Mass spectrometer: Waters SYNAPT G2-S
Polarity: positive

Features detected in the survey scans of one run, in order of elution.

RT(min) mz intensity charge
0.28 218.870 1.1e2 -
0.77 152.071 1.6e3 -
0.77 129.067 1.3e3 -
0.85 169.061 1.6e3 -
0.85 152.033 1.4e3 -
0.91 112.040 1.8e3 -
0.91 149.046 1.7e3 -
0.91 328.951 1.6e3 -
0.91 341.048 1.5e3 -
0.91 154.061 1.4e3 -
0.91 226.069 1.3e3 -
0.91 124.051 1.3e3 -
0.91 196.060 1.1e3 -
0.91 223.939 7.0e2 -
0.91 299.934 7.0e2 -
0.91 155.082 6.8e2 -
0.91 174.150 5.5e2 -
0.91 242.983 5.1e2 -
0.91 491.082 3.9e2 -
0.99 261.095 1.4e3 -
0.99 197.006 1.4e3 -
0.99 224.067 1.4e3 -
0.99 186.022 1.3e3 -
0.99 349.140 1.3e3 -
0.99 364.063 1.3e3 -
0.99 136.015 1.3e3 -
0.99 172.097 1.0e3 -
0.99 186.992 6.8e2 -
0.99 145.967 6.0e2 -
0.99 101.977 6.0e2 -
0.99 159.077 5.9e2 -
0.99 131.951 4.1e2 -
1.05 230.115 1.4e3 -
1.05 230.139 1.3e3 -
1.05 230.012 1.3e3 -
1.05 162.056 1.3e3 -
1.05 350.124 1.1e3 -
1.05 230.081 1.0e3 -
1.05 163.087 1.0e3 -
1.05 245.097 1.0e3 -
1.05 194.082 9.6e2 -
1.05 353.085 9.5e2 -
1.05 148.062 9.2e2 -
1.05 173.961 8.9e2 -
1.05 222.075 8.7e2 -
1.05 124.992 8.1e2 -
1.05 354.130 6.8e2 -
1.05 168.981 6.8e2 -
1.11 213.124 1.6e3 -
1.11 303.070 1.5e3 -
1.11 276.071 1.4e3 -
1.11 143.034 1.4e3 -
1.11 227.139 1.1e3 -
1.11 366.040 9.4e2 -
1.11 168.102 4.2e2 -
1.18 230.103 1.7e3 -
1.18 269.110 1.5e3 -
1.18 184.097 1.2e3 -
1.18 288.118 1.2e3 -
1.18 110.010 5.9e2 -
1.24 245.161 1.7e3 -
1.24 136.932 1.6e3 -
1.24 167.082 1.6e3 -
1.24 164.107 1.4e3 -
1.24 191.037 7.9e2 -
1.24 413.266 7.3e2 -
1.24 281.075 7.2e2 -
1.24 385.118 7.0e2 -
1.24 213.087 6.5e2 -
1.24 121.076 5.0e2 -
1.24 115.966 3.3e2 -
1.32 129.055 1.8e3 -
1.32 156.139 1.7e3 -
1.32 137.061 1.5e3 -
1.32 253.116 1.2e3 -
1.32 229.033 1.1e3 -
1.32 151.062 1.0e3 -
1.32 169.134 1.0e3 -
1.32 185.042 1.0e3 -
1.32 242.103 5.2e2 -
1.32 144.993 4.2e2 -
1.32 151.050 4.1e2 -
1.38 149.022 1.5e3 -
1.38 143.082 1.4e3 -
1.38 151.039 8.5e2 -
1.38 303.987 6.4e2 -
1.38 169.018 5.3e2 -
1.38 268.080 4.7e2 -
1.38 297.053 4.1e2 -
1.46 379.086 1.6e3 -
1.46 166.123 1.5e3 -
1.46 140.083 8.9e2 -
1.46 253.077 6.1e2 -
1.46 190.934 5.0e2 -
1.46 126.972 4.6e2 -
1.46 218.928 3.8e2 -
1.46 125.987 3.4e2 -
1.51 251.137 1.8e3 -
1.51 119.017 1.3e3 -
1.51 186.057 1.2e3 -
